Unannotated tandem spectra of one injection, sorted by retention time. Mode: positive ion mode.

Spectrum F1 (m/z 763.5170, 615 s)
95.0895 = 0.02
98.0741 = 0.07
100.0864 = 0.03
101.0724 = 1.00
102.1297 = 0.59
103.1326 = 0.07
104.0749 = 0.02
120.9708 = 0.07
164.0089 = 0.32
179.1899 = 0.03
184.0745 = 0.16
236.1553 = 0.03
247.2468 = 0.03
265.2514 = 0.04
441.2296 = 0.04
495.2769 = 0.03
551.3257 = 0.03
603.5301 = 0.07
604.5477 = 0.03
607.3754 = 0.04
621.4948 = 0.04
622.4822 = 0.05
625.5280 = 0.12
626.5305 = 0.04
720.4664 = 0.03
723.5023 = 0.05
724.4786 = 0.03
725.3799 = 0.03

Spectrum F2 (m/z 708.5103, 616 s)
383.1397 = 0.02
439.2011 = 0.16
440.2050 = 0.04
495.2643 = 0.90
496.2679 = 0.26
497.2689 = 0.05
551.3267 = 1.00
552.3312 = 0.33
553.3336 = 0.08
607.3898 = 0.87
608.3929 = 0.31
609.3959 = 0.08
663.4511 = 0.50
664.4561 = 0.21
665.4590 = 0.06

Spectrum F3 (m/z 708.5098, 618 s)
383.1350 = 0.03
439.1994 = 0.14
440.2060 = 0.04
495.2638 = 0.90
496.2649 = 0.27
497.2711 = 0.06
551.3264 = 1.00
552.3293 = 0.36
553.3318 = 0.08
607.3887 = 0.81
608.3917 = 0.35
609.3969 = 0.07
663.4518 = 0.49
664.4546 = 0.20
665.4576 = 0.04

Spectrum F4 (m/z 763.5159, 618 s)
97.0773 = 0.03
101.0725 = 1.00
102.0767 = 0.03
102.1299 = 0.14
107.0857 = 0.02
120.9671 = 0.30
145.9999 = 0.05
149.1360 = 0.02
164.0091 = 0.56
182.0199 = 0.02
184.0725 = 0.23
185.0750 = 0.02
265.2460 = 0.02
441.2310 = 0.07
500.3936 = 0.02
551.3240 = 0.02
599.5013 = 0.06
600.4685 = 0.02
600.5037 = 0.03
603.5302 = 0.22
604.5306 = 0.06
621.4873 = 0.12
622.4916 = 0.03
625.5104 = 0.22
626.5186 = 0.05
719.4575 = 0.02
723.4928 = 0.12
763.5073 = 0.07

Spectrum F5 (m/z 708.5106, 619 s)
383.1360 = 0.04
439.2026 = 0.17
440.2081 = 0.06
495.2654 = 0.90
496.2682 = 0.29
497.2744 = 0.06
551.3271 = 1.00
552.3289 = 0.32
553.3339 = 0.07
554.3392 = 0.01
607.3903 = 0.72
608.3936 = 0.31
609.3936 = 0.07
663.4534 = 0.44
664.4567 = 0.18
665.4561 = 0.04

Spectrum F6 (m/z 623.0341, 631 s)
163.1529 = 0.05
243.9445 = 0.05
269.9412 = 0.10
289.9365 = 0.10
290.9276 = 0.08
291.9366 = 0.08
300.3250 = 0.25
309.9507 = 0.05
329.9674 = 0.09
331.9523 = 0.08
332.9323 = 0.07
351.9530 = 0.11
393.9692 = 0.18
395.9703 = 0.05
413.9725 = 0.07
414.1318 = 0.05
415.9649 = 0.14
455.9914 = 0.09
457.9840 = 0.15
475.9921 = 0.32
477.9923 = 0.38
540.0098 = 0.83
541.0122 = 0.12
558.0164 = 0.43
559.0069 = 0.08
620.7039 = 0.99
621.5089 = 0.08
623.0345 = 1.00

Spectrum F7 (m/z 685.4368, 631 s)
125.1355 = 0.03
182.0845 = 0.03
184.0714 = 0.02
189.0929 = 0.02
275.1168 = 0.03
280.3068 = 0.03
306.1248 = 0.02
331.1852 = 0.02
355.0558 = 0.03
471.3815 = 0.02
536.6172 = 0.02
585.4880 = 0.05
615.4943 = 0.45
615.5598 = 0.03
616.5100 = 0.12
617.4899 = 0.02
628.5668 = 0.02
630.5376 = 0.02
669.5044 = 0.02
683.4553 = 0.03
683.5574 = 0.02
683.6036 = 0.04
685.4392 = 1.00

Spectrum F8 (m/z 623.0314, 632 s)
125.9927 = 0.06
204.9724 = 0.05
263.9499 = 0.04
289.9306 = 0.08
300.3266 = 0.23
309.9598 = 0.05
311.9473 = 0.05
331.9503 = 0.07
336.9476 = 0.05
349.9639 = 0.04
351.9582 = 0.07
353.9530 = 0.06
354.9445 = 0.04
373.9660 = 0.08
393.9688 = 0.31
413.9777 = 0.07
415.9759 = 0.14
416.9670 = 0.05
455.9887 = 0.23
475.9933 = 0.26
477.9905 = 0.31
478.9960 = 0.08
540.0071 = 0.57
541.0115 = 0.08
558.0156 = 0.17
559.0375 = 0.05
620.7099 = 1.00
623.0346 = 0.64

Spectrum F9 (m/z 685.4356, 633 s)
292.2729 = 0.03
323.1412 = 0.04
337.2717 = 0.05
505.3345 = 0.03
507.5683 = 0.03
598.5674 = 0.03
600.2542 = 0.03
615.3496 = 0.03
615.4943 = 0.71
616.4960 = 0.26
617.5099 = 0.07
619.5313 = 0.03
685.4310 = 1.00

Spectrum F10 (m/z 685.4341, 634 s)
137.1318 = 0.03
184.1670 = 0.03
230.1576 = 0.03
242.0915 = 0.03
313.2694 = 0.03
323.1410 = 0.04
410.4785 = 0.03
425.4150 = 0.03
497.2699 = 0.03
505.3451 = 0.05
542.4844 = 0.03
563.4088 = 0.03
615.4968 = 0.29
615.6124 = 0.03
616.4987 = 0.17
617.5159 = 0.04
643.3643 = 0.03
683.4896 = 0.03
683.5870 = 0.06
683.6521 = 0.03
685.4349 = 1.00

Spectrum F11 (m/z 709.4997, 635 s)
100.1161 = 0.03
135.1198 = 0.03
245.0932 = 0.03
300.3244 = 0.04
301.3252 = 0.07
337.2677 = 0.03
339.2908 = 0.04
360.2543 = 0.03
367.2148 = 0.03
427.4331 = 0.03
439.1925 = 0.05
495.2589 = 0.11
496.2751 = 0.05
551.3237 = 0.19
552.3319 = 0.07
570.5218 = 0.04
607.3328 = 0.04
607.3859 = 0.24
608.3843 = 0.10
609.4065 = 0.03
641.5118 = 1.00
642.5159 = 0.36
643.5182 = 0.15
663.4510 = 0.11
664.4615 = 0.07
665.4559 = 0.03
706.5012 = 0.03
707.5121 = 0.04

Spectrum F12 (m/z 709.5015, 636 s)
109.1031 = 0.03
159.0981 = 0.03
197.1271 = 0.03
219.1713 = 0.03
265.2495 = 0.05
300.3268 = 0.08
301.3320 = 0.04
305.2440 = 0.04
337.2759 = 0.07
339.2780 = 0.04
339.3024 = 0.04
359.2573 = 0.06
439.2078 = 0.05
495.2670 = 0.12
496.2705 = 0.10
551.3223 = 0.21
552.3357 = 0.10
553.3373 = 0.04
607.4006 = 0.12
608.3915 = 0.08
641.4431 = 0.06
641.5127 = 1.00
642.5121 = 0.47
643.5266 = 0.08
644.5380 = 0.03
663.4585 = 0.11
664.4693 = 0.05
707.1635 = 0.05

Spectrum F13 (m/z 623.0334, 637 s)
191.9615 = 0.08
264.9331 = 0.06
269.9358 = 0.16
274.9361 = 0.07
287.9557 = 0.08
289.9427 = 0.08
300.3219 = 0.19
309.9408 = 0.07
329.9591 = 0.06
331.9617 = 0.11
351.9637 = 0.25
352.9316 = 0.06
393.9700 = 0.25
394.9807 = 0.07
395.9634 = 0.07
413.9756 = 0.16
415.9749 = 0.17
433.9883 = 0.09
455.9888 = 0.22
475.9865 = 0.22
477.9902 = 0.46
478.9818 = 0.09
520.0053 = 0.10
540.0050 = 1.00
541.0142 = 0.14
558.0157 = 0.29
620.7062 = 0.68
623.0325 = 0.92

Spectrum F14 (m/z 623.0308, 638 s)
245.9368 = 0.07
289.9399 = 0.20
300.2979 = 0.07
300.3273 = 0.43
301.3189 = 0.07
311.9491 = 0.07
329.9550 = 0.12
331.9586 = 0.15
333.9578 = 0.13
351.9660 = 0.20
371.9587 = 0.07
391.9749 = 0.07
393.9690 = 0.31
395.9673 = 0.11
413.9775 = 0.16
416.9729 = 0.09
455.9874 = 0.25
475.9945 = 0.21
477.9905 = 0.47
478.9984 = 0.11
540.0052 = 1.00
541.0060 = 0.12
553.4567 = 0.07
558.0187 = 0.40
559.0126 = 0.07
620.6448 = 0.09
620.7002 = 0.59
623.0291 = 0.91

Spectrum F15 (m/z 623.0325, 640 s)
245.9376 = 0.06
248.9805 = 0.07
267.9389 = 0.06
269.9324 = 0.05
271.9261 = 0.05
287.9514 = 0.05
289.9438 = 0.09
300.3231 = 0.33
301.3311 = 0.06
329.9543 = 0.06
331.9525 = 0.13
333.9475 = 0.06
351.9561 = 0.17
353.9550 = 0.12
373.9651 = 0.05
393.9746 = 0.09
413.9735 = 0.10
415.9776 = 0.06
455.9901 = 0.28
475.9907 = 0.15
477.9903 = 0.36
478.9952 = 0.09
540.0059 = 1.00
541.0140 = 0.06
558.0151 = 0.20
559.0122 = 0.07
620.7064 = 0.56
623.0306 = 0.77

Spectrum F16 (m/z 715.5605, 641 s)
107.0899 = 0.04
147.1103 = 0.07
173.0956 = 0.05
187.1485 = 0.05
219.1709 = 0.03
221.2147 = 0.04
237.1022 = 0.04
239.2471 = 0.04
302.1590 = 0.05
317.2070 = 0.04
378.3285 = 0.05
407.1834 = 0.04
433.3066 = 1.00
433.3635 = 0.05
434.3135 = 0.37
435.3210 = 0.12
436.2836 = 0.05
437.1954 = 0.04
451.3296 = 0.06
463.2082 = 0.06
577.5270 = 0.12
677.5754 = 0.04
697.5606 = 0.10
712.3134 = 0.04
713.4918 = 0.04
713.5753 = 0.04
715.5569 = 0.30

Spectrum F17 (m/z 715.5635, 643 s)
121.1118 = 0.05
135.1116 = 0.05
139.9899 = 0.05
146.0718 = 0.06
184.0731 = 0.26
209.0855 = 0.05
221.0826 = 0.05
223.1099 = 0.04
255.2594 = 0.04
284.9818 = 0.05
317.2058 = 0.09
322.1312 = 0.05
433.3054 = 1.00
434.3069 = 0.31
435.3096 = 0.19
436.3216 = 0.05
573.4868 = 0.06
577.5125 = 0.12
645.6197 = 0.06
697.5541 = 0.05
698.5455 = 0.06
713.5524 = 0.04
713.5951 = 0.10
715.5622 = 0.70

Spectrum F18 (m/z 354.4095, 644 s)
135.0860 = 0.03
167.0574 = 0.04
226.2508 = 0.06
254.2954 = 0.03
261.2198 = 0.03
354.4083 = 1.00

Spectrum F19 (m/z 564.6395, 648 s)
102.1001 = 0.05
123.1205 = 0.05
125.0200 = 0.04
149.9590 = 0.04
189.0564 = 0.04
195.0936 = 0.03
202.1035 = 0.06
208.2065 = 0.05
257.2170 = 0.05
267.2747 = 0.06
282.2739 = 0.12
282.3149 = 0.06
284.1911 = 0.04
284.2820 = 0.04
296.3362 = 0.04
299.3018 = 0.05
300.3316 = 0.03
310.3068 = 0.04
312.3662 = 0.07
328.3398 = 0.05
329.3496 = 0.03
504.5513 = 0.04
525.3903 = 0.04
561.3914 = 0.05
561.5208 = 0.07
562.1195 = 0.04
562.6147 = 0.05
564.6395 = 1.00

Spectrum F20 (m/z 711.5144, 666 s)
163.1092 = 0.04
181.1488 = 0.05
219.1831 = 0.04
227.1835 = 0.04
229.1291 = 0.05
253.1376 = 0.05
263.1766 = 0.05
302.3336 = 0.05
317.2078 = 0.04
331.1852 = 0.06
410.2077 = 0.04
495.2621 = 0.06
496.2687 = 0.06
607.3940 = 0.07
643.5281 = 1.00
644.5264 = 0.68
645.5430 = 0.16
709.1740 = 0.07

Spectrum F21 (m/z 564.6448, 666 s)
108.0817 = 0.03
208.0391 = 0.04
208.1071 = 0.03
282.2784 = 0.07
282.3179 = 0.05
284.2954 = 0.04
284.3263 = 0.03
299.3102 = 0.05
300.1377 = 0.03
300.2915 = 0.06
310.3106 = 0.07
327.3357 = 0.07
328.3560 = 0.15
352.3582 = 0.04
352.3960 = 0.04
370.3997 = 0.06
561.3919 = 0.09
562.4133 = 0.04
562.6268 = 0.13
564.6407 = 1.00

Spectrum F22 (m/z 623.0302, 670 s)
123.0938 = 0.07
125.9898 = 0.08
243.9455 = 0.08
282.3107 = 0.10
288.9357 = 0.10
289.9379 = 0.14
291.9377 = 0.12
300.3259 = 0.54
310.9959 = 0.13
311.9589 = 0.07
331.9569 = 0.22
351.9611 = 0.14
393.9747 = 0.32
411.9796 = 0.08
413.9796 = 0.18
415.9737 = 0.16
455.9870 = 0.31
457.9798 = 0.13
475.9957 = 0.16
476.9938 = 0.08
477.9890 = 0.51
540.0067 = 1.00
541.0265 = 0.11
558.0170 = 0.27
620.7000 = 0.64
621.2952 = 0.07
621.4147 = 0.13
623.0331 = 0.94

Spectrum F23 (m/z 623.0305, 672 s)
282.2822 = 0.06
289.9439 = 0.11
290.9341 = 0.10
300.2955 = 0.07
300.3254 = 0.38
301.3354 = 0.07
312.3669 = 0.06
331.9500 = 0.17
332.9525 = 0.06
351.9537 = 0.18
393.9693 = 0.37
415.9697 = 0.13
416.9570 = 0.11
416.9803 = 0.09
433.9903 = 0.06
455.9886 = 0.13
457.9902 = 0.11
459.0185 = 0.06
475.9922 = 0.14
477.9900 = 0.29
478.9939 = 0.10
540.0081 = 1.00
541.0025 = 0.08
558.0173 = 0.21
602.0168 = 0.07
620.5071 = 0.06
620.7016 = 0.73
623.0316 = 0.73

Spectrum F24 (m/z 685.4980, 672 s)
135.1161 = 0.05
151.1461 = 0.04
177.0513 = 0.04
323.1339 = 0.06
331.1197 = 0.04
361.2652 = 0.07
519.4517 = 0.04
538.5885 = 0.04
543.4890 = 0.05
617.5110 = 1.00
618.5186 = 0.31
619.5339 = 0.11

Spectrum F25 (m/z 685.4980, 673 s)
102.0630 = 0.05
164.0104 = 0.06
205.0361 = 0.05
324.1466 = 0.06
339.2895 = 0.08
361.0251 = 0.05
397.2995 = 0.05
505.3040 = 0.06
505.3541 = 0.12
518.3163 = 0.05
617.5153 = 1.00
618.5148 = 0.49
619.5378 = 0.11
683.5471 = 0.08
683.5889 = 0.05
683.6272 = 0.05

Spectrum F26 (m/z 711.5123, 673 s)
184.0764 = 0.03
195.0731 = 0.03
271.1422 = 0.03
300.2868 = 0.03
300.3253 = 0.05
301.1224 = 0.03
303.3438 = 0.03
339.2855 = 0.05
361.2717 = 0.06
464.3241 = 0.04
484.3731 = 0.03
495.2666 = 0.04
496.2677 = 0.04
576.6393 = 0.03
643.4217 = 0.06
643.5286 = 1.00
644.5300 = 0.42
645.5276 = 0.12
646.5347 = 0.05
669.6252 = 0.03

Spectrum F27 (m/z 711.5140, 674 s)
123.1205 = 0.03
145.9962 = 0.03
173.1317 = 0.02
212.1559 = 0.03
237.1605 = 0.02
238.1441 = 0.03
247.0965 = 0.03
263.2274 = 0.02
300.2877 = 0.03
300.3265 = 0.02
301.3318 = 0.02
305.2391 = 0.05
307.1757 = 0.03
310.1251 = 0.02
339.2947 = 0.05
495.2817 = 0.04
551.3012 = 0.03
607.3892 = 0.04
643.3906 = 0.02
643.4332 = 0.03
643.5231 = 1.00
644.5335 = 0.48
645.5244 = 0.10
646.5354 = 0.04
663.4570 = 0.04
677.7112 = 0.02

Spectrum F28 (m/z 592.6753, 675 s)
282.3191 = 0.01
284.3346 = 0.02
338.3738 = 0.01
340.3961 = 0.01
341.3976 = 0.01
356.3883 = 0.03
357.3955 = 0.01
590.6641 = 0.01
592.6735 = 1.00

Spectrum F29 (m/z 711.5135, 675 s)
129.0576 = 0.02
149.1266 = 0.02
213.0209 = 0.02
219.1756 = 0.02
220.1821 = 0.02
229.1920 = 0.02
282.2784 = 0.02
292.1180 = 0.02
305.2402 = 0.02
323.1501 = 0.02
327.2279 = 0.02
331.1859 = 0.02
339.2843 = 0.05
361.2668 = 0.03
362.2727 = 0.02
377.3147 = 0.02
456.3693 = 0.02
495.2767 = 0.03
552.3260 = 0.02
607.3865 = 0.02
609.3945 = 0.02
643.3736 = 0.03
643.5255 = 1.00
644.5287 = 0.32
645.5372 = 0.14
646.5344 = 0.03
708.6212 = 0.02
709.6302 = 0.02

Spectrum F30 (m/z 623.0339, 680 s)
188.0070 = 0.07
247.9294 = 0.13
269.9407 = 0.10
282.3156 = 0.07
292.9132 = 0.10
300.3306 = 0.29
331.9432 = 0.10
351.9638 = 0.07
352.9374 = 0.08
353.9680 = 0.06
354.9352 = 0.07
381.0926 = 0.05
393.9767 = 0.15
395.9594 = 0.08
411.9859 = 0.10
413.9797 = 0.12
415.9757 = 0.11
416.9666 = 0.06
455.9807 = 0.18
457.9908 = 0.10
475.9919 = 0.23
477.9914 = 0.21
540.0067 = 0.84
541.0023 = 0.18
558.0184 = 0.17
619.6918 = 0.06
620.7091 = 0.74
623.0358 = 1.00

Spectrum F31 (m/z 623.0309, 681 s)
105.9855 = 0.07
125.9936 = 0.09
208.9670 = 0.11
237.1429 = 0.07
245.9370 = 0.07
267.2674 = 0.07
289.9508 = 0.12
300.3256 = 0.47
331.9519 = 0.18
333.9468 = 0.14
351.9564 = 0.17
370.3990 = 0.08
373.9674 = 0.12
391.9713 = 0.10
393.9672 = 0.18
394.9747 = 0.08
413.9737 = 0.21
415.9697 = 0.21
455.9863 = 0.36
475.9923 = 0.29
477.9879 = 0.33
540.0094 = 1.00
541.0060 = 0.14
558.0162 = 0.37
602.0248 = 0.07
620.6320 = 0.10
620.7062 = 0.83
623.0345 = 0.98

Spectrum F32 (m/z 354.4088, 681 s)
154.1232 = 0.04
182.0806 = 0.05
217.0439 = 0.04
221.1209 = 0.04
352.3677 = 0.04
354.4077 = 1.00

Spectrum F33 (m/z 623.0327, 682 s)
168.0021 = 0.10
287.9487 = 0.07
288.9341 = 0.13
289.9445 = 0.08
290.0072 = 0.08
291.9477 = 0.08
300.3288 = 0.28
331.9530 = 0.18
332.9886 = 0.10
353.9506 = 0.11
391.9730 = 0.12
393.9656 = 0.26
395.9622 = 0.09
413.9775 = 0.20
415.9722 = 0.23
416.9673 = 0.09
455.9851 = 0.23
457.9817 = 0.11
475.9889 = 0.28
477.9918 = 0.42
478.9792 = 0.09
540.0046 = 1.00
541.0174 = 0.16
558.0183 = 0.38
559.0276 = 0.08
620.6050 = 0.08
620.7092 = 0.72
623.0262 = 0.88

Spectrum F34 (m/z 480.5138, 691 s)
150.0617 = 0.05
153.0271 = 0.07
170.9967 = 0.05
215.1675 = 0.05
228.2284 = 0.26
254.2601 = 0.08
256.2622 = 0.15
270.2756 = 0.05
328.3513 = 0.09
340.3659 = 0.09
352.3530 = 0.08
356.3860 = 0.18
370.3676 = 0.05
480.5103 = 1.00

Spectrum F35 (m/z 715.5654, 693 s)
95.0886 = 0.04
108.0921 = 0.05
109.0985 = 0.07
120.9672 = 0.07
153.1664 = 0.05
184.0732 = 0.14
251.1264 = 0.04
305.2451 = 0.04
430.9941 = 0.04
433.3080 = 1.00
433.4567 = 0.05
434.2563 = 0.04
434.3102 = 0.24
577.5275 = 0.05
578.5087 = 0.06
715.5605 = 0.47

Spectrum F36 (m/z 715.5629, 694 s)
135.1147 = 0.03
147.1199 = 0.04
154.0924 = 0.03
184.0740 = 0.05
298.1452 = 0.04
305.1269 = 0.03
337.2624 = 0.03
415.1411 = 0.03
419.3329 = 0.03
433.3095 = 1.00
434.3111 = 0.45
435.3150 = 0.08
503.2613 = 0.03
573.5565 = 0.04
577.5315 = 0.06
715.5598 = 0.27

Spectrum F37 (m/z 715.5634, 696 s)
108.0932 = 0.02
137.0757 = 0.02
157.1537 = 0.02
184.0698 = 0.04
187.1469 = 0.02
219.1376 = 0.02
265.1411 = 0.02
297.1046 = 0.02
377.3126 = 0.02
411.3141 = 0.02
433.3067 = 1.00
434.2532 = 0.02
434.3103 = 0.27
435.3013 = 0.03
435.3381 = 0.03
445.3770 = 0.02
446.3579 = 0.02
464.1519 = 0.02
574.4958 = 0.02
577.5126 = 0.04
619.4385 = 0.02
632.6913 = 0.02
653.0380 = 0.02
697.5739 = 0.02
698.5508 = 0.02
712.6062 = 0.02
715.5685 = 0.32

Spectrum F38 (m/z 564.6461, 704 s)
116.9883 = 0.07
267.2699 = 0.07
282.2784 = 0.19
283.0942 = 0.04
283.2835 = 0.10
299.3008 = 0.06
300.2916 = 0.09
310.3083 = 0.17
312.3649 = 0.05
328.3582 = 0.05
329.3519 = 0.05
341.4063 = 0.05
356.3916 = 0.06
394.4394 = 0.04
421.1805 = 0.05
562.6393 = 0.12
564.6395 = 1.00

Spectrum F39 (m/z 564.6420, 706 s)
132.9867 = 0.04
164.1219 = 0.05
248.1061 = 0.04
256.3089 = 0.05
282.2747 = 0.30
283.2746 = 0.07
300.3342 = 0.05
310.3030 = 0.18
312.3315 = 0.06
312.3676 = 0.05
323.3502 = 0.05
327.3304 = 0.06
335.1665 = 0.07
345.0069 = 0.04
368.1795 = 0.04
496.8404 = 0.04
519.3237 = 0.05
536.5234 = 0.05
562.6122 = 0.08
564.6420 = 1.00

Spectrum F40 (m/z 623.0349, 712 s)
125.9930 = 0.11
245.9305 = 0.07
300.3222 = 0.50
329.9572 = 0.12
331.9521 = 0.16
333.9400 = 0.09
349.9645 = 0.11
351.9607 = 0.19
352.9419 = 0.10
371.9770 = 0.09
393.9690 = 0.23
413.9773 = 0.21
415.9738 = 0.26
416.9486 = 0.08
433.9984 = 0.08
455.9813 = 0.22
457.9840 = 0.07
475.9919 = 0.31
477.9892 = 0.66
478.9802 = 0.07
494.0009 = 0.07
540.0062 = 1.00
540.9809 = 0.08
541.0185 = 0.07
558.0195 = 0.29
579.4522 = 0.09
620.7174 = 0.48
623.0299 = 0.94

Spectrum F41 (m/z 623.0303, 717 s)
116.1349 = 0.07
264.2664 = 0.07
269.9392 = 0.11
289.9316 = 0.08
290.0067 = 0.07
300.3207 = 0.19
301.3309 = 0.10
329.9565 = 0.10
331.9556 = 0.20
351.9622 = 0.08
393.9709 = 0.33
395.9731 = 0.08
413.9779 = 0.17
415.9309 = 0.07
415.9710 = 0.25
455.9804 = 0.12
476.0054 = 0.27
477.9837 = 0.35
478.9818 = 0.08
536.6157 = 0.08
537.6208 = 0.09
540.0093 = 0.87
541.0007 = 0.13
558.0150 = 0.26
620.5737 = 0.09
620.7091 = 0.62
621.4297 = 0.10
623.0350 = 1.00

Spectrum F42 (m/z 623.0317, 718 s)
103.0005 = 0.07
191.9635 = 0.07
246.9783 = 0.08
289.9390 = 0.12
292.9373 = 0.07
300.3278 = 0.22
301.3276 = 0.08
306.9474 = 0.07
329.9586 = 0.11
331.9550 = 0.26
351.9513 = 0.17
353.9550 = 0.11
393.9695 = 0.30
413.9269 = 0.07
413.9813 = 0.16
415.9535 = 0.10
434.9631 = 0.07
455.9859 = 0.18
475.9954 = 0.13
477.9901 = 0.39
478.9803 = 0.08
540.0016 = 0.92
541.0055 = 0.13
558.0134 = 0.34
579.4616 = 0.08
620.6558 = 0.11
620.6992 = 0.80
623.0347 = 1.00

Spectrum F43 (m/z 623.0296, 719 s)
125.9930 = 0.10
204.9739 = 0.07
289.9385 = 0.07
290.9273 = 0.09
291.9339 = 0.06
300.3271 = 0.21
308.9454 = 0.06
331.9565 = 0.11
333.9526 = 0.09
338.3359 = 0.06
349.1563 = 0.05
351.9582 = 0.10
352.9595 = 0.05
373.9652 = 0.12
393.9726 = 0.22
413.9821 = 0.13
414.9688 = 0.12
415.9770 = 0.14
455.9907 = 0.28
457.9765 = 0.08
475.9933 = 0.21
477.9863 = 0.39
478.9908 = 0.07
540.0035 = 1.00
541.0123 = 0.10
558.0165 = 0.28
620.7082 = 0.63
623.0312 = 0.81

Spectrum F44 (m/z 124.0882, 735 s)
106.0701 = 0.04
107.0610 = 0.14
108.0739 = 0.04
124.0885 = 1.00

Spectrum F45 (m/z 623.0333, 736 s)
125.9926 = 0.05
226.9495 = 0.04
247.9343 = 0.04
274.9283 = 0.04
287.9450 = 0.05
289.9412 = 0.08
290.9254 = 0.04
311.9458 = 0.03
331.9565 = 0.14
333.9507 = 0.04
351.9580 = 0.09
353.9528 = 0.04
354.9330 = 0.04
373.9663 = 0.04
393.9712 = 0.23
413.9795 = 0.15
415.9709 = 0.13
455.9827 = 0.17
457.9759 = 0.04
475.9936 = 0.23
477.9883 = 0.42
478.9823 = 0.06
496.0049 = 0.03
540.0047 = 1.00
541.0091 = 0.11
558.0185 = 0.31
620.7046 = 0.07
623.0312 = 0.87

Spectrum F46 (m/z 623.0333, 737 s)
247.9337 = 0.04
287.9465 = 0.05
289.9402 = 0.06
290.9262 = 0.06
291.9383 = 0.05
329.9568 = 0.04
331.9547 = 0.11
332.9430 = 0.04
333.9500 = 0.07
349.9576 = 0.04
351.9623 = 0.09
353.9580 = 0.08
354.9505 = 0.05
393.9693 = 0.22
395.9674 = 0.04
413.9743 = 0.13
415.9684 = 0.12
455.9861 = 0.17
457.9824 = 0.08
475.9934 = 0.22
477.9899 = 0.37
478.9872 = 0.06
540.0057 = 0.91
541.0123 = 0.17
558.0190 = 0.30
559.0204 = 0.06
620.7048 = 0.06
623.0328 = 1.00

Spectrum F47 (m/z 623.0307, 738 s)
269.9383 = 0.04
287.9476 = 0.06
289.9385 = 0.05
290.9253 = 0.05
291.9359 = 0.05
311.9480 = 0.05
329.9579 = 0.04
331.9543 = 0.12
333.9520 = 0.05
351.9616 = 0.06
353.9571 = 0.05
373.9613 = 0.06
391.9745 = 0.05
393.9702 = 0.22
413.9763 = 0.15
414.9668 = 0.04
415.9714 = 0.16
455.9867 = 0.19
457.9852 = 0.05
475.9954 = 0.21
477.9877 = 0.31
478.9895 = 0.06
494.0084 = 0.04
540.0059 = 1.00
541.0060 = 0.15
558.0175 = 0.32
559.0209 = 0.04
623.0327 = 0.94

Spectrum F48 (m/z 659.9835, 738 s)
95.0725 = 0.05
97.0714 = 0.05
111.1205 = 0.05
135.1190 = 0.06
180.1617 = 0.04
180.1824 = 0.05
200.9550 = 0.04
206.1886 = 0.38
207.1873 = 0.07
208.2068 = 1.00
209.0725 = 0.04
209.2027 = 0.12
216.9218 = 0.05
226.9525 = 0.05
252.8766 = 0.07
309.0217 = 0.04
312.3391 = 0.04
320.8671 = 0.04
336.3266 = 0.29
337.3312 = 0.15
364.3629 = 0.05
501.4807 = 0.04
501.5079 = 0.04
502.4947 = 0.75
503.5043 = 0.24
520.5078 = 0.64
521.5067 = 0.25
522.2623 = 0.05

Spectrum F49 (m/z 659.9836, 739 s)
95.0888 = 0.06
96.0882 = 0.03
97.1016 = 0.06
109.1045 = 0.03
121.0992 = 0.05
133.0874 = 0.03
143.0654 = 0.03
168.0606 = 0.04
180.1790 = 0.15
192.1813 = 0.04
206.1886 = 0.16
207.1922 = 0.08
208.2071 = 1.00
209.2086 = 0.09
226.9376 = 0.04
234.2259 = 0.06
272.8502 = 0.03
312.3239 = 0.04
336.3274 = 0.19
474.5078 = 0.03
500.4806 = 0.07
501.4858 = 0.03
502.4983 = 0.69
503.4989 = 0.22
504.5102 = 0.07
520.5059 = 0.53
521.5158 = 0.20
600.4744 = 0.05

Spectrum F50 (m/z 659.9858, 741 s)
98.9869 = 0.06
101.0630 = 0.06
109.0953 = 0.05
114.1149 = 0.05
123.1205 = 0.06
129.1019 = 0.05
135.1170 = 0.09
158.9658 = 0.14
202.1033 = 0.07
206.1929 = 0.47
208.2046 = 1.00
209.2083 = 0.09
223.0868 = 0.07
298.2667 = 0.05
308.8937 = 0.05
312.3265 = 0.09
336.3266 = 0.43
337.3351 = 0.06
475.9094 = 0.05
490.7057 = 0.06
502.4422 = 0.07
502.4989 = 0.69
503.4358 = 0.05
503.5016 = 0.26
504.5042 = 0.10
520.4469 = 0.05
520.5080 = 0.65
521.5062 = 0.18

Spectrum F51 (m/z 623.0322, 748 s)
125.9929 = 0.04
269.9355 = 0.04
287.9454 = 0.05
289.9434 = 0.09
290.9258 = 0.03
291.9364 = 0.04
311.9461 = 0.04
329.9575 = 0.05
331.9533 = 0.11
333.9470 = 0.03
351.9587 = 0.09
352.9443 = 0.04
373.9635 = 0.04
391.9759 = 0.04
393.9699 = 0.24
395.9635 = 0.03
413.9762 = 0.16
415.9707 = 0.17
455.9871 = 0.22
457.9834 = 0.07
475.9921 = 0.22
477.9873 = 0.42
478.9868 = 0.05
540.0048 = 1.00
541.0074 = 0.10
558.0160 = 0.33
559.0228 = 0.04
623.0303 = 0.94

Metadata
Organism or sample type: Trachymyrmex septentrionalis
Instrument: maXis
Sample: material: ants; method: C18 reversed phase, ESI positive, maXis Q-TOF; extract: dichloromethane:methanol 2:1
Dataset: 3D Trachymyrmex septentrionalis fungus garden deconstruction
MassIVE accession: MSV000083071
